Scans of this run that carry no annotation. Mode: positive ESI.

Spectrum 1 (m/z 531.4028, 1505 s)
{"ms2": [[389.2610, 1000], [104.9991, 909], [531.3965, 905], [101.0653, 643], [345.2071, 635], [390.2644, 504], [291.1893, 242], [346.2100, 230], [481.3915, 198], [327.1998, 194], [389.3793, 194], [106.9839, 175], [102.1241, 171], [486.3371, 171], [419.2062, 151], [510.4559, 151], [363.2101, 147], [461.3350, 143], [408.3389, 135], [471.4135, 135], [106.0665, 127], [331.2741, 115], [308.3030, 99], [363.2942, 95], [393.8604, 91], [293.2752, 83], [430.7435, 83], [427.1231, 79], [513.3876, 79], [119.9271, 67], [284.2505, 67], [293.0782, 60], [529.8945, 60], [526.5275, 56], [529.0532, 56], [346.0023, 52]]}

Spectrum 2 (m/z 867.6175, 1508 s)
{"ms2": [[349.2638, 1000], [372.2552, 767], [475.2759, 767], [305.2392, 656], [284.7062, 622], [649.4244, 600], [359.2073, 589], [409.7714, 589], [101.0904, 544], [157.1096, 544], [820.5616, 544], [99.0829, 500], [707.4397, 500], [115.0565, 478], [337.2229, 478], [412.2780, 478], [418.2509, 478], [313.6901, 467], [589.3426, 467], [702.4916, 444], [100.0803, 433], [371.7644, 433], [395.2611, 433], [591.3693, 433], [674.4836, 433], [484.3520, 422], [599.3376, 422], [650.6000, 422], [592.3686, 400], [321.9512, 389], [369.3144, 389], [396.2621, 389], [476.2885, 389], [534.3138, 389], [600.4307, 389], [666.6283, 378]]}

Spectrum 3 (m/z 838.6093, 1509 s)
{"ms2": [[838.6097, 1000], [290.7269, 389], [491.3713, 354], [400.2440, 333], [455.3634, 333], [810.5606, 333], [475.2765, 319], [496.2470, 312], [760.5732, 312], [777.3054, 312], [104.1047, 306], [585.2304, 306], [611.3268, 306], [224.9073, 299], [408.2989, 285], [835.5573, 278], [815.3019, 264], [820.6086, 257], [645.4586, 250], [813.5552, 250], [343.2450, 243], [741.3994, 243], [485.3156, 229], [529.3495, 229], [553.4036, 229], [584.4339, 215], [591.3735, 215], [592.4989, 215], [649.3878, 215], [708.6855, 208], [706.4238, 201], [349.7732, 194], [395.2551, 194], [589.3884, 188], [833.6417, 188], [323.7263, 174]]}

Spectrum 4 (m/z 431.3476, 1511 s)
{"ms2": [[429.3473, 1000], [415.2495, 413], [123.0843, 406], [412.3536, 362], [97.0664, 348], [301.2093, 326], [329.2688, 290], [416.2690, 290], [131.0866, 283], [295.0404, 261], [306.2357, 261], [376.3019, 261], [125.0855, 246], [334.2238, 239], [130.0948, 232], [387.3611, 225], [104.9984, 217], [167.0583, 210], [341.2448, 210], [347.2438, 196], [389.3153, 196], [351.1981, 188], [391.7456, 188], [355.3076, 159], [109.1260, 138], [345.2577, 138], [429.0472, 138], [395.3208, 130], [411.3513, 123], [149.0467, 102], [275.2346, 80], [319.3657, 80], [402.8595, 58], [413.3601, 51], [415.0950, 51]]}

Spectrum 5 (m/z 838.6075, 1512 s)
{"ms2": [[331.2375, 1000], [673.4207, 729], [373.2125, 593], [359.2188, 519], [564.2735, 519], [372.2495, 481], [500.3595, 481], [494.4156, 457], [435.2902, 444], [587.6388, 444], [591.3747, 432], [273.1937, 420], [284.0006, 395], [410.3053, 395], [412.2978, 395], [703.4850, 395], [661.4429, 383], [396.2612, 370], [816.5583, 370], [356.3088, 358], [586.3941, 358], [744.5610, 358], [760.5470, 358], [453.3317, 346], [570.3778, 333], [649.3962, 333], [686.4196, 333], [530.2296, 321], [465.3751, 309], [597.4624, 296], [717.8088, 296], [516.3248, 284], [601.4865, 284], [627.0137, 271], [115.0411, 259], [305.1403, 259]]}

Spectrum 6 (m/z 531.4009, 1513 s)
{"ms2": [[389.2665, 1000], [390.2704, 335], [101.0628, 146], [361.2768, 84], [103.0389, 78], [105.0017, 78], [91.0511, 65], [117.0633, 58], [271.2430, 52], [323.2299, 52], [391.2671, 52], [95.0728, 51], [121.0941, 51], [131.0857, 51], [485.3427, 51], [330.2775, 50], [291.2270, 49], [329.3092, 48], [474.1097, 48], [292.2075, 45], [343.3130, 45], [438.0422, 43], [119.0750, 41], [118.0422, 40], [306.1597, 40], [345.2151, 40], [387.2475, 39], [529.2914, 39], [493.3696, 38], [285.2206, 37], [529.4050, 34], [224.8009, 32], [313.2268, 32], [349.1719, 32], [499.3615, 30]]}

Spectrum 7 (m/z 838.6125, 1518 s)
{"ms2": [[586.4055, 1000], [305.7025, 747], [395.2908, 666], [819.5850, 573], [184.0736, 546], [663.3558, 546], [292.2176, 533], [387.0862, 520], [533.3228, 507], [707.4813, 493], [293.2035, 453], [656.4755, 440], [407.0271, 427], [493.3435, 427], [571.5232, 427], [648.6242, 427], [83.0450, 400], [329.1038, 400], [386.2178, 400], [656.5814, 387], [437.0200, 373], [59.0117, 360], [349.2584, 360], [782.5953, 360], [469.3220, 347], [801.4919, 347], [568.2240, 333], [684.4982, 333], [722.2709, 333], [765.5694, 333], [435.3181, 320], [761.5535, 320], [294.1752, 307], [437.9297, 307], [650.4256, 307], [831.0435, 280]]}

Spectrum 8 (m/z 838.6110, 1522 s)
{"ms2": [[551.3585, 1000], [285.1926, 923], [482.3978, 923], [415.2284, 846], [707.4427, 827], [711.4127, 827], [115.0634, 807], [320.2064, 788], [104.0958, 769], [533.3408, 692], [562.2319, 673], [650.4818, 673], [473.3668, 654], [412.2817, 634], [475.2861, 634], [654.0787, 634], [766.4344, 634], [726.5472, 596], [765.5181, 596], [416.2350, 577], [759.5244, 577], [649.4607, 558], [692.0617, 558], [689.4537, 538], [302.7606, 519], [341.1838, 500], [571.4591, 500], [494.2675, 481], [347.0056, 462], [418.4007, 462], [472.5127, 462], [465.3121, 442], [534.3558, 442], [584.2243, 404], [661.4652, 404], [779.6332, 404]]}

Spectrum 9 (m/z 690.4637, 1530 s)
{"ms2": [[690.4617, 1000], [688.5064, 71], [104.1059, 66], [503.3030, 52], [124.9962, 48], [671.2919, 34], [184.0697, 31], [161.1262, 27], [465.3535, 26], [504.3056, 26], [264.2896, 25], [423.3090, 25], [461.2754, 25], [453.2852, 23], [155.0836, 22], [649.6960, 22], [628.6073, 21], [301.2655, 21], [676.7021, 19], [564.3500, 19], [396.2564, 18], [372.1470, 17], [482.2930, 17], [506.4864, 17], [672.4857, 16], [370.3571, 16], [565.3879, 16], [644.5535, 16], [408.3168, 15], [610.3576, 15], [525.4295, 15], [658.3740, 15], [688.8892, 14], [674.4435, 14], [679.4269, 14], [513.0561, 13]]}

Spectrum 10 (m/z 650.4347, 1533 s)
{"ms2": [[650.4423, 1000], [104.1006, 33], [124.9995, 28], [351.2451, 21], [576.5374, 20], [184.0799, 18], [354.1277, 18], [124.0762, 17], [133.0821, 17], [460.2813, 16], [342.1027, 16], [353.2944, 16], [343.3289, 15], [93.0632, 15], [631.6215, 15], [309.2926, 15], [569.3599, 15], [629.5939, 15], [280.2628, 14], [473.3208, 14], [524.4354, 14], [384.2303, 13], [496.3202, 13], [635.3633, 13], [464.2923, 12], [465.3319, 12], [605.4005, 12], [616.1667, 12], [632.6077, 12], [313.2527, 12], [391.4603, 11], [621.4311, 10], [310.2916, 10], [386.3676, 9], [378.2741, 9], [615.5505, 9]]}

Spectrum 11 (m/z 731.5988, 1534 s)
{"ms2": [[731.6002, 1000], [729.5859, 115], [518.3577, 102], [728.5585, 95], [589.4951, 92], [484.3936, 77], [184.0835, 68], [536.3541, 60], [713.5779, 56], [547.3221, 51], [154.0961, 50], [672.5118, 47], [699.4715, 47], [700.5467, 47], [717.4906, 47], [383.2882, 44], [649.4891, 43], [504.3143, 41], [519.3615, 41], [635.4961, 41], [262.1196, 40], [264.2777, 40], [345.2844, 40], [258.2684, 39], [715.5409, 39], [678.4349, 37], [714.8331, 37], [117.0836, 36], [548.5005, 36], [664.2320, 35], [124.9903, 34], [413.2450, 34], [445.2561, 34], [667.6488, 34], [701.2245, 34], [729.4380, 34]]}

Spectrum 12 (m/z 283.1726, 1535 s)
{"ms2": [[133.0851, 1000], [99.0473, 817], [144.0701, 650], [117.0542, 417], [118.0588, 317], [117.9433, 100]]}

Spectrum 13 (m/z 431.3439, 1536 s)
{"ms2": [[429.3636, 1000], [415.2558, 975], [303.8811, 506], [303.2180, 470], [395.3589, 446], [360.2969, 434], [123.0701, 422], [311.2893, 361], [279.2816, 349], [186.9331, 325], [277.2103, 313], [327.1743, 313], [428.8159, 241], [403.3381, 217], [413.9118, 205], [429.0704, 205], [291.2870, 193], [412.3825, 169], [362.3309, 96]]}

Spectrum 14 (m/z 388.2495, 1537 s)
{"ms2": [[371.2225, 1000], [372.2313, 612], [133.0853, 292], [327.2114, 199], [309.1552, 192], [89.0577, 184], [177.1086, 148], [347.1641, 148], [369.2882, 85], [296.0129, 59], [370.9789, 48], [377.6859, 33]]}

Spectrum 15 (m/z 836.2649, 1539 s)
{"ms2": [[586.4150, 1000], [591.3733, 969], [823.5255, 732], [320.2690, 670], [417.2585, 598], [406.7935, 587], [313.7346, 577], [395.2636, 546], [603.4069, 546], [765.4529, 546], [425.3190, 536], [484.0956, 536], [766.9031, 536], [506.3684, 505], [492.2744, 485], [353.2723, 474], [416.2116, 474], [343.7453, 464], [445.8504, 464], [708.4250, 464], [511.3800, 454], [99.0776, 443], [314.2230, 433], [322.7157, 433], [98.9799, 423], [641.2473, 412], [707.4865, 412], [758.5088, 412], [372.2624, 402], [465.3499, 402], [117.0926, 392], [709.4511, 392], [818.5554, 392], [179.8531, 381], [309.2351, 381], [662.5815, 381]]}

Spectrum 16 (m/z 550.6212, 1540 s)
{"ms2": [[550.6235, 1000], [509.2288, 70], [548.6082, 44], [298.3471, 40], [299.3452, 33], [508.2841, 27], [296.3254, 25], [389.2566, 23], [365.2766, 18], [463.2235, 18], [184.0578, 16], [340.1062, 16], [412.2628, 16], [512.4814, 16], [367.2678, 15], [380.4135, 14], [506.2884, 14], [510.2234, 13], [413.2628, 12], [534.4797, 12], [133.1025, 11], [398.3743, 11], [547.6909, 10], [511.0113, 9], [535.4354, 9], [340.3137, 9], [411.2389, 9], [414.3025, 8]]}

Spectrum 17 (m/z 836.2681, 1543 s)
{"ms2": [[702.4788, 1000], [447.3199, 854], [262.7063, 787], [125.0590, 773], [591.4558, 773], [505.3748, 747], [643.4254, 733], [337.2216, 720], [117.1271, 707], [314.2220, 707], [553.4089, 707], [562.9575, 693], [645.4352, 693], [387.2285, 667], [540.3916, 667], [760.5127, 653], [118.1256, 640], [822.5042, 640], [533.3609, 626], [335.1985, 600], [819.5499, 600], [255.0908, 573], [568.4319, 573], [812.5935, 573], [292.2333, 560], [647.4489, 560], [310.2761, 533], [468.3268, 533], [569.3862, 533], [401.2789, 520], [538.8964, 520], [703.4899, 507], [124.9935, 493], [652.3967, 493], [700.0391, 493], [818.6115, 493]]}

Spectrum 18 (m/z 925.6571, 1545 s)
{"ms2": [[533.3259, 1000], [417.2392, 962], [707.4539, 679], [765.5037, 585], [284.6999, 576], [533.4515, 557], [819.5652, 462], [766.4894, 434], [575.4168, 425], [682.8219, 425], [118.0844, 387], [418.2299, 368], [590.4283, 368], [758.5414, 368], [515.2986, 358], [823.5213, 358], [378.8479, 349], [399.2613, 349], [650.3918, 330], [592.3737, 283], [649.4081, 283], [772.1938, 283], [881.5110, 283], [115.0687, 274], [764.5157, 274], [923.5853, 264], [117.0796, 255], [761.6179, 255], [475.6901, 236], [824.5302, 236], [115.0080, 226], [360.8308, 208], [474.9152, 208], [435.3002, 198], [453.2933, 189], [588.8214, 189]]}

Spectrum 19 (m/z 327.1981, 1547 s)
{"ms2": [[283.1635, 1000], [133.0850, 374], [307.0429, 232], [170.9313, 216], [198.1921, 211], [309.0553, 174], [119.0751, 153], [312.1859, 142], [280.1067, 137], [284.1927, 121], [281.0840, 111], [281.7958, 74], [272.0687, 53]]}

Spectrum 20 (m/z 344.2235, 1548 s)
{"ms2": [[327.2021, 1000], [328.2028, 302], [133.0816, 166], [342.3076, 74], [283.1700, 67], [105.0371, 53], [297.2152, 47], [333.6669, 41], [341.3943, 33]]}

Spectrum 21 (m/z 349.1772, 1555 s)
{"ms2": [[349.1799, 1000], [129.7007, 129], [57.8279, 27]]}

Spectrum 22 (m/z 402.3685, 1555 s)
{"ms2": [[402.3636, 1000], [121.0996, 273], [115.0489, 251], [107.0958, 219], [130.0774, 219], [131.0939, 202], [368.3408, 175], [384.3672, 131], [385.3737, 126], [386.0953, 104], [105.0644, 87], [386.2153, 66], [366.6543, 49]]}

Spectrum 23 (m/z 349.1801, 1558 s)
{"ms2": [[349.1791, 1000], [347.2598, 22], [220.8824, 21], [271.7325, 11], [142.9933, 6]]}

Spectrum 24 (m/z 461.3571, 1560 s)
{"ms2": [[401.3306, 1000], [461.3544, 959], [430.3819, 703], [419.3415, 625], [383.3205, 562], [443.3527, 411], [420.3538, 406], [418.3789, 384], [331.2550, 356], [385.3414, 315], [117.0605, 269], [95.0926, 260], [417.3528, 256], [135.1115, 228], [109.1061, 224], [275.1837, 224], [425.3091, 219], [430.5174, 219], [335.3353, 210], [361.3000, 210], [431.3708, 205], [415.3284, 183], [109.0605, 178], [129.0796, 178], [397.3241, 178], [289.1759, 173], [427.3335, 169], [365.3197, 164], [444.4658, 164], [370.2918, 155], [399.3467, 155], [447.4710, 155], [402.3632, 151], [262.2727, 146], [374.2586, 142], [276.2125, 137]]}

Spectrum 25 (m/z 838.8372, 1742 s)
{"ms2": [[430.9097, 1000], [431.9203, 317], [294.9353, 157], [432.9147, 90], [362.9160, 60], [158.9656, 34]]}

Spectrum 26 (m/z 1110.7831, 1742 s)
{"ms2": [[430.9098, 1000], [838.8350, 561], [702.8563, 402], [566.8843, 313], [362.9235, 132], [158.9643, 117], [294.9363, 113], [703.8616, 73], [431.9179, 67], [634.8740, 58], [839.8303, 57], [567.8854, 56], [974.8071, 54], [839.0669, 34]]}

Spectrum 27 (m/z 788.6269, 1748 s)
{"ms2": [[788.6226, 1000], [127.0042, 114], [184.0772, 111], [271.1310, 111], [380.8591, 102], [726.8138, 99], [375.9128, 93], [516.8513, 93], [749.7615, 93], [430.9419, 87], [517.8242, 76], [540.4902, 76], [649.7335, 64], [294.9682, 61], [785.2605, 44], [519.3671, 41], [784.2768, 26], [748.5619, 20], [753.0848, 20]]}

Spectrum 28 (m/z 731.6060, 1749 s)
{"ms2": [[731.5991, 1000], [315.1606, 122], [306.9762, 120], [392.8526, 120], [320.8850, 114], [142.9326, 105], [306.9008, 103], [536.2664, 97], [577.6750, 91], [667.7773, 91], [124.9914, 88], [586.2903, 88], [442.8916, 85], [673.7779, 83], [729.5822, 83], [668.3456, 80], [596.3481, 77], [550.9433, 63], [682.2060, 57], [128.9732, 54], [727.8298, 51], [537.8392, 48], [727.0710, 48], [728.9349, 43], [729.3837, 23], [184.1780, 20], [593.5269, 17], [633.3353, 17], [184.0954, 14]]}

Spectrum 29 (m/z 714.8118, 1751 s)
{"ms2": [[578.8424, 1000], [580.8361, 495], [442.8663, 257], [674.2123, 248], [374.8761, 241], [576.8534, 229], [430.9123, 179], [362.9130, 151], [440.8759, 151], [294.9348, 147], [649.8495, 135], [445.8433, 125], [517.8096, 125], [619.8497, 125], [158.9838, 122], [581.8136, 122], [463.0298, 119], [579.8609, 119], [389.9581, 110], [306.8986, 107], [575.7970, 107], [653.8539, 103], [374.0276, 97], [443.9613, 97], [607.7926, 97], [301.1444, 94], [414.1423, 94], [603.8939, 91], [621.8879, 91], [610.7952, 81], [608.8047, 78], [578.0148, 75], [506.9886, 72], [578.1726, 72], [674.4874, 69], [680.2628, 69]]}

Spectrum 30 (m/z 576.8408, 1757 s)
{"ms2": [[301.1356, 1000], [302.1299, 113], [512.8631, 89], [435.8896, 83], [513.8542, 83], [291.0865, 79], [419.8512, 79], [494.8582, 75], [147.9782, 63], [375.0454, 63], [397.9955, 62], [509.9614, 62], [511.8637, 62], [529.8636, 62], [537.8355, 62], [531.3627, 60], [534.8892, 60], [367.0108, 58], [453.8838, 58], [463.7538, 57], [496.9048, 55], [510.8558, 55], [300.7417, 53], [488.8636, 53], [115.9651, 52], [417.8729, 52], [334.8805, 49], [534.3517, 49], [284.9163, 47], [432.8551, 47], [353.0261, 44], [461.9572, 42], [307.1401, 41], [295.2005, 39], [322.8818, 39], [530.9644, 39]]}

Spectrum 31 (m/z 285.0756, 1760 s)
{"ms2": [[285.0769, 1000], [117.0662, 52], [119.0681, 45], [257.0605, 45], [143.0650, 41], [110.0757, 40], [154.0322, 39], [172.2004, 38], [102.0372, 37], [258.0739, 36], [96.9780, 29], [275.9633, 18], [119.9293, 17], [241.1451, 16], [122.8952, 13], [241.0767, 9]]}

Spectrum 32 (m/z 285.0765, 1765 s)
{"ms2": [[285.0794, 1000], [154.0412, 75], [120.0786, 56], [193.0917, 54], [144.0715, 53], [139.0089, 50], [245.8719, 48], [99.0006, 46], [257.0942, 42], [104.0398, 40], [128.0137, 40], [278.8820, 38], [227.9780, 37], [119.0662, 36], [239.2066, 36], [108.0450, 35], [155.0741, 35], [140.0401, 33], [150.0076, 33], [269.0725, 33], [255.0577, 29], [92.0454, 28], [165.0771, 26], [117.0515, 23], [116.0521, 16]]}

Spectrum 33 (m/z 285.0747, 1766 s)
{"ms2": [[285.0763, 1000], [154.0432, 45], [242.0493, 43], [117.0521, 42], [143.0592, 41], [123.9787, 37], [114.0147, 33], [119.0660, 30], [104.0401, 29], [139.0362, 29], [116.0644, 28], [257.0521, 28], [144.0665, 26], [96.9300, 24], [128.9474, 15], [257.8263, 12], [191.2386, 8], [259.2357, 7]]}

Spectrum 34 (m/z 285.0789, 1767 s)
{"ms2": [[285.0756, 1000], [104.0427, 76], [117.0521, 63], [91.0466, 57], [259.0830, 54], [150.0013, 35], [144.0508, 33], [118.0906, 29], [156.0249, 27], [140.9932, 26], [258.1324, 26], [100.9905, 21], [151.0164, 21], [116.0520, 18], [190.9775, 18], [131.0654, 18], [257.0769, 16], [262.9243, 16]]}

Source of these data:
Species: Homo sapiens
Mass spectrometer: micrOTOF-Q II
Study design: Hospitalized patients with moderate or severe COVID-19 were enrolled in a randomized trial of chloroquine plus placebo versus chloroquine plus colchicine. Blood samples were profiled by LC-MS metabolomics to describe the clinical profile and systemic inflammation.
Sample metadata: material: blood; clinical group: COVID-19 (SARS-CoV-2), hospitalized; extract: acetonitrile-methanol (1:1); method: reverse phase C18, ESI positive, micrOTOF-Q II
Data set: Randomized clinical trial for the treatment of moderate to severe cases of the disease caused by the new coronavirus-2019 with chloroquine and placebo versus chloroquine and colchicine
